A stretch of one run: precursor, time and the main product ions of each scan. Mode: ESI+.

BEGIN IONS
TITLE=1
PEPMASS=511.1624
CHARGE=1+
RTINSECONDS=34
86.9867 34
156.0041 59
181.0112 29
193.0562 35
203.0627 100
206.0830 17
211.0690 26
238.9359 47
247.9844 49
253.9026 65
266.9318 32
270.0196 14
274.9954 73
278.8015 33
END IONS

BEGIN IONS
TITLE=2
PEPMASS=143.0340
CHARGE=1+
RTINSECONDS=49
50.0039 13
51.0129 55
52.0061 9
58.9808 5
62.0002 14
63.0097 99
64.0059 6
64.0145 7
65.0238 100
70.9800 8
73.9989 17
75.0044 2
76.0079 18
77.0219 18
79.0228 7
89.0235 16
90.0275 4
101.0198 9
102.0269 8
104.0272 11
114.0242 2
115.0290 25
END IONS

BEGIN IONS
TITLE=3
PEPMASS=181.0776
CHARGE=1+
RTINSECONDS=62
51.0162 100
52.0241 7
54.0252 10
55.0355 7
55.9266 5
63.0147 26
74.0060 34
75.0141 69
76.0217 18
77.0287 62
78.0244 12
78.0319 7
86.0031 9
87.0074 7
89.0247 14
90.0193 5
94.0155 9
95.0506 5
98.0025 15
100.0162 7
101.0243 24
102.0332 18
113.0180 8
126.0112 7
126.0325 14
127.0367 8
135.9986 10
152.0295 13
END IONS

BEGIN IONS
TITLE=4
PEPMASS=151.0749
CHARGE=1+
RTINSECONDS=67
50.0092 22
51.0168 100
52.0225 8
52.9964 10
53.0314 35
60.9983 10
62.0062 51
63.0155 27
65.0177 10
65.0298 33
68.0409 15
74.0080 35
75.0143 20
77.0290 27
78.0312 7
92.0051 12
END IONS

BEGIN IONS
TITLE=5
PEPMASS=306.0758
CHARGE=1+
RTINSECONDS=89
51.0114 15
53.0275 4
55.0056 4
65.0241 9
67.0418 5
75.0057 5
77.0220 100
78.0237 10
92.0310 4
101.0156 5
102.0101 4
103.0310 37
104.0229 4
105.0094 6
115.0266 5
120.0519 4
121.0237 4
129.0291 4
146.0633 4
151.0204 12
176.0210 15
177.0253 8
189.0259 6
192.0264 5
201.0152 4
202.0183 5
203.0284 29
204.0320 6
END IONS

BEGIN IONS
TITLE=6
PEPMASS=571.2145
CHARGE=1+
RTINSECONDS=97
53.0429 29
98.0994 20
101.0376 36
117.0618 30
131.0834 38
139.0928 25
146.0778 28
172.0499 28
182.0698 27
186.1054 55
201.0559 81
226.0742 32
226.0949 45
231.0688 39
248.1387 27
273.1189 26
289.1252 55
293.1388 38
299.1320 48
305.1361 24
310.1198 48
326.1007 28
338.1019 46
345.1816 38
352.0726 56
360.1195 100
410.0895 44
489.1610 33
END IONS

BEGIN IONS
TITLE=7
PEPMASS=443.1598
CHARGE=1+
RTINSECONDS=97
65.0424 61
77.0426 18
90.0387 25
91.0597 100
92.0597 26
93.0379 13
101.0446 14
102.0384 11
116.0559 20
119.0559 80
120.0576 12
121.0343 10
121.0574 8
128.0560 19
144.0515 29
146.0301 10
152.0681 24
165.0771 16
191.0856 8
192.0898 9
217.1003 20
220.0882 10
232.1243 9
236.1220 15
317.1393 7
334.1198 7
346.1295 15
360.1404 10
END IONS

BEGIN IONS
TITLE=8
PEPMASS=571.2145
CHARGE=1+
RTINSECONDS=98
51.0325 29
85.0445 51
103.0697 23
107.1028 32
117.0958 75
120.0684 30
121.0853 24
123.0647 41
128.0742 26
150.1235 39
170.1282 43
216.1299 53
217.1370 30
222.0931 100
246.1054 29
247.0948 28
259.1287 50
262.1487 30
275.1206 40
291.1671 31
323.1638 29
356.1751 47
363.1481 23
365.1871 75
369.1947 74
391.8383 25
440.1829 34
461.2444 34
END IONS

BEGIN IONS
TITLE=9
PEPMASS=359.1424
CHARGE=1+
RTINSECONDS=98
55.0650 31
56.0479 10
56.0671 3
65.0485 4
71.0739 100
77.0522 12
89.0535 9
91.0701 4
92.0677 3
121.0354 10
121.1088 5
122.0337 5
123.0372 3
123.1260 3
127.0787 3
128.0757 4
133.0339 7
149.0346 7
161.0376 5
163.0361 4
168.0853 4
179.0481 4
200.0964 6
213.1142 4
214.1032 3
240.9428 5
290.3181 3
298.1318 4
END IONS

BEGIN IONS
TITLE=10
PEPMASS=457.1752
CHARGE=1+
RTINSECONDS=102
65.0372 14
77.0381 15
79.0529 18
90.0318 16
92.0485 31
93.0314 11
102.0344 13
105.0692 100
116.0484 10
121.0301 10
133.0646 72
134.0670 16
144.0441 17
146.0220 12
146.0576 10
148.0374 11
165.0690 14
179.0719 10
217.0855 10
230.0918 14
231.1006 13
241.0807 11
250.1228 20
267.0865 10
331.1219 13
345.1354 12
359.1139 12
360.1230 16
END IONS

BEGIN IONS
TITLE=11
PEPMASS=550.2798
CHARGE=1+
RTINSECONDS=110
55.0517 60
81.0713 59
82.0614 39
89.0376 46
91.0539 100
109.0991 64
121.0692 39
129.0700 48
130.0618 53
133.0299 83
134.0350 43
144.0760 58
146.0580 54
164.1011 39
189.0678 68
200.1385 45
204.9753 58
207.0844 76
230.0930 71
252.1002 67
258.1200 85
292.0078 50
304.0542 38
318.0672 55
330.0868 72
355.0684 54
383.0803 44
474.1205 43
END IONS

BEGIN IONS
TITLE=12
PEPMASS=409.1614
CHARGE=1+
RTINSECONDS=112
53.0340 56
55.0489 48
65.0297 92
75.0352 54
95.0089 72
104.0393 52
108.0581 36
115.0403 45
118.0540 50
130.0517 94
131.0658 45
141.0582 60
144.0265 70
146.0423 71
155.0508 65
165.0542 36
166.0377 54
190.0425 47
205.0616 42
208.0753 44
241.0354 56
253.0340 42
275.0554 71
293.0555 47
297.0736 100
304.0567 45
313.0881 31
323.0750 47
END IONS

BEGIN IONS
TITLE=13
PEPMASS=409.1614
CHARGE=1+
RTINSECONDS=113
57.0272 23
65.0319 52
67.0465 16
72.0370 26
77.0303 100
78.0293 39
81.0631 28
91.0428 19
93.0505 16
94.0571 18
94.9988 15
96.0774 29
102.0222 28
125.0565 24
128.0454 23
129.0195 46
135.0265 14
143.0332 22
143.0700 17
144.0643 16
149.0080 16
154.0142 19
171.0718 26
184.0576 23
199.0654 15
217.0625 19
262.0621 16
296.0725 22
END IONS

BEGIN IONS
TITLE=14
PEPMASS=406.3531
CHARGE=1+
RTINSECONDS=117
55.0473 17
56.0436 3
57.0631 45
58.0580 47
68.0407 2
70.0578 100
71.0596 2
71.0774 5
81.0224 6
84.0725 3
86.0496 1
86.0881 12
88.0661 2
112.1011 3
153.1288 3
193.8175 3
289.0707 4
END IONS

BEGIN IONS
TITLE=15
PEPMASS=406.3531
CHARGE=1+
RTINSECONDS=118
56.0413 5
57.0621 48
58.0576 26
59.0296 7
70.0566 100
71.0794 6
84.0694 5
86.0866 2
88.0661 3
102.0761 4
106.0492 3
115.9793 3
116.0328 4
118.0682 7
167.0395 11
233.0818 8
243.0847 12
246.2210 9
END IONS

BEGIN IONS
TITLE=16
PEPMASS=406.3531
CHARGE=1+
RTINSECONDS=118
53.0317 12
56.0418 6
57.0637 70
58.0577 23
60.0384 3
68.0406 7
70.0564 100
70.9531 5
70.9633 2
71.0599 6
72.0708 11
72.9285 2
77.0267 6
83.0607 5
91.0417 10
100.0649 4
102.0820 10
110.0455 7
166.1950 4
END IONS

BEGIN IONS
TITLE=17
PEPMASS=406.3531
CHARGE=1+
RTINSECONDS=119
55.0446 8
57.0628 34
58.0594 45
68.0431 3
70.0569 100
72.0717 7
88.0656 7
102.0248 12
102.0386 11
105.0549 9
108.0401 12
109.0270 16
114.0763 8
129.0547 6
169.0567 17
171.0926 11
180.0665 2
181.0104 8
200.0770 10
230.0361 8
246.0809 3
289.0680 3
331.0952 8
END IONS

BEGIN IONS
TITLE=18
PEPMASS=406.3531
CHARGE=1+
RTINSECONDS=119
55.0110 15
55.0468 8
57.0624 94
58.0584 33
65.0305 8
69.0621 15
70.0572 100
71.0589 10
77.0269 24
86.0505 31
88.0654 8
89.0495 2
90.0529 6
102.0855 27
110.0447 18
144.0641 26
150.0296 7
158.0409 4
160.0184 14
166.0465 3
221.0522 7
252.0697 6
271.0623 3
289.0590 11
310.0732 3
378.0250 8
END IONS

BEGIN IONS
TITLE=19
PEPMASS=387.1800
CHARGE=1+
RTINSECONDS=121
51.0335 3
53.0478 1
59.0589 3
65.0505 6
77.0531 46
78.0575 6
79.0682 69
80.0719 8
86.1138 1
91.0701 7
103.0737 20
104.0801 4
105.0895 100
106.0924 11
113.0745 1
115.0785 2
119.0689 3
152.0883 2
160.1005 1
168.0858 1
194.0949 2
202.1116 2
219.1276 1
242.1304 2
245.8342 1
258.1660 2
284.1526 1
297.1617 2
END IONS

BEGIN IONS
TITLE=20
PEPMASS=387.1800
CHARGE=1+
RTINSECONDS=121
51.0331 5
53.0470 2
55.0634 4
77.0533 53
79.0692 65
80.0733 6
81.0470 2
91.0713 21
92.0727 2
103.0734 21
104.0751 1
105.0501 2
105.0894 100
106.0926 10
156.0962 1
156.1197 1
170.1390 2
189.1035 1
223.1379 1
244.1504 4
255.1425 2
303.1799 2
END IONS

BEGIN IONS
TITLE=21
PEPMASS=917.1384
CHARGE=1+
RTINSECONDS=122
172.0567 6
177.0200 10
187.1316 2
212.2127 9
255.1258 6
257.1364 9
262.0318 12
274.0215 5
285.1023 8
286.0555 2
286.9746 5
292.0285 3
306.9750 4
333.1607 5
368.0601 15
391.0477 9
433.1345 13
470.0097 100
471.0096 38
472.0215 6
504.1237 7
521.0003 5
588.0414 7
672.3143 4
END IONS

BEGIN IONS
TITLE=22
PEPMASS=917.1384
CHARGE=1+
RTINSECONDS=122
95.0450 20
99.0272 8
116.0910 12
166.1165 17
175.0959 10
189.0968 10
200.0211 6
204.0630 18
211.1393 8
222.0903 13
230.0165 19
249.0510 31
266.0752 21
277.0582 25
342.1309 7
349.1893 16
360.1161 6
373.1189 8
385.0557 14
470.0667 100
471.0579 62
480.1396 11
488.1503 9
497.0852 6
503.1553 16
541.1703 12
568.3378 10
837.4029 34
END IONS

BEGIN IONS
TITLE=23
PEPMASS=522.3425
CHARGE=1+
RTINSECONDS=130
55.0331 4
57.0467 33
58.0393 18
70.0023 7
70.0363 83
72.0478 4
75.0288 7
77.0069 10
85.0688 7
88.0393 25
96.0513 5
102.0492 32
103.0117 17
104.0135 4
104.9892 5
114.0380 7
114.9919 4
130.9948 76
131.0266 4
131.9974 11
136.9964 4
146.0602 6
148.9621 4
158.9803 100
159.9802 11
210.9880 5
212.9701 4
288.9757 4
END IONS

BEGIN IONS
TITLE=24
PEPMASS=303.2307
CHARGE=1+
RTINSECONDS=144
51.0014 16
53.0156 11
54.9950 9
55.0319 33
65.0122 31
67.0274 13
68.0312 9
72.0514 30
77.0070 67
79.0223 31
80.0211 5
81.0363 30
82.0375 9
91.0171 100
92.0212 9
93.0315 10
105.0266 30
115.0051 31
116.0106 6
117.0220 8
128.0084 7
129.0163 5
133.0460 7
141.0143 7
162.0258 9
167.0170 12
168.0000 11
260.0289 6
END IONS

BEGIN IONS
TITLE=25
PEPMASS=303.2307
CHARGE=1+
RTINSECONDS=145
53.0154 6
55.0310 73
59.0266 12
65.0105 48
67.0254 31
69.0373 12
77.0063 29
79.0220 47
80.0201 10
81.0369 23
85.0276 13
91.0160 100
92.0196 30
102.0016 5
103.0091 5
105.0256 24
106.0315 5
115.0071 15
116.0133 8
117.0215 8
128.0088 13
130.0112 7
141.0088 6
156.0092 7
170.0295 11
236.2788 7
248.9446 8
270.9720 7
END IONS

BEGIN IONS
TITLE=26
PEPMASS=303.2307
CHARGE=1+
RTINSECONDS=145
55.0308 31
58.0406 10
65.0107 33
67.0262 17
72.0500 6
74.9967 4
77.0065 26
79.0210 31
80.0246 4
81.0352 6
87.9809 6
89.0036 16
91.0159 100
93.0301 10
94.0029 11
103.0099 4
104.0051 10
105.0251 12
111.0315 5
115.0074 10
116.0139 5
119.0350 7
127.9941 15
130.0246 9
142.0164 5
145.0387 5
152.9893 5
192.9764 5
END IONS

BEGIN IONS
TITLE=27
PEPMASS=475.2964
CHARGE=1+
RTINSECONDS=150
57.0797 100
58.0857 4
67.0674 3
70.0781 4
77.0517 55
78.0558 8
79.0681 4
81.0826 4
91.0691 34
93.0834 4
95.0648 8
103.0699 6
105.0875 3
115.1096 5
119.1075 7
144.0676 5
147.1428 9
152.0911 8
153.0959 14
154.0985 4
157.0309 7
175.0457 6
210.1280 4
233.0763 5
251.0899 14
323.2187 4
332.1941 3
448.1922 3
END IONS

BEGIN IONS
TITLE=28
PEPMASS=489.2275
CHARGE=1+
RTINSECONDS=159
51.0247 2
55.0546 4
61.0282 1
69.0329 1
77.0385 20
79.0535 13
80.0577 4
81.0304 1
85.0279 1
91.0539 10
91.1060 1
95.0852 1
99.0448 2
103.0532 8
105.0689 100
106.0729 9
119.0483 3
121.0618 2
128.0607 3
130.0752 1
131.0837 1
144.0755 1
147.0489 1
293.0721 2
354.1340 2
394.3330 2
END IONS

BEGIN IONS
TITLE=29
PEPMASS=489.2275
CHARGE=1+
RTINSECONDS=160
53.0371 1
57.0677 4
67.0550 2
69.0323 2
77.0384 10
78.0430 2
79.0535 16
80.0585 5
86.0280 2
91.0525 12
92.0559 3
103.0563 11
105.0693 100
106.0734 10
107.0747 1
119.0494 2
121.0535 1
127.0530 2
159.0369 2
167.0736 1
182.0881 1
258.0724 2
260.0995 2
290.1084 2
363.1640 2
435.3453 1
END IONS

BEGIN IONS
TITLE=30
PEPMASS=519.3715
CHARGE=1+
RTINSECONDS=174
57.0700 100
58.0729 8
77.0382 8
91.0539 11
95.0466 6
96.0528 1
105.0684 4
113.0156 1
132.0918 2
147.1151 7
148.1170 2
156.0192 20
161.1299 1
171.0795 1
174.0312 15
197.1060 2
233.0397 1
242.1118 1
250.0622 54
251.0684 5
252.0622 2
306.1141 1
317.1349 1
322.0696 1
END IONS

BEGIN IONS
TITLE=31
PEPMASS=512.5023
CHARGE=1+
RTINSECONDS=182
55.0628 15
57.0793 100
58.0753 18
58.0835 22
60.0514 7
68.0598 11
69.0807 12
70.0774 63
71.0972 25
73.0408 6
77.0481 5
79.0674 3
81.0818 12
83.0998 6
88.0903 35
91.0719 3
95.1014 3
97.1052 6
102.1096 6
121.0243 3
176.0444 4
179.0571 4
184.1398 3
204.2072 8
211.1649 4
256.3040 3
283.3061 4
374.4132 2
END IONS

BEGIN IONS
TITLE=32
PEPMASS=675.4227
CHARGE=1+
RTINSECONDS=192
55.0562 37
57.0700 47
71.0468 57
83.0449 64
84.0785 44
85.0258 37
105.0660 57
113.0196 53
119.0894 100
159.1061 55
305.1576 5
366.4128 23
END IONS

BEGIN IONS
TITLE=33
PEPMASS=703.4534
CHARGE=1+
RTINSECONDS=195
77.0351 40
81.0693 22
83.0509 29
83.0867 18
86.0348 12
105.0660 17
107.0842 100
108.0899 36
111.0459 27
119.0842 80
133.0626 21
133.1024 18
135.0805 48
149.0215 31
160.0471 23
161.0551 30
165.0101 17
171.1092 17
331.1805 15
349.1895 10
352.2671 27
383.1381 24
419.1765 20
425.4511 45
439.2117 9
537.0118 33
END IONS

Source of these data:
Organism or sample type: Antarctic bacteria
MS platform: Agilent QTOF
Sample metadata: medium: YES; treatment: lipopolysaccharide (LPS)
Project: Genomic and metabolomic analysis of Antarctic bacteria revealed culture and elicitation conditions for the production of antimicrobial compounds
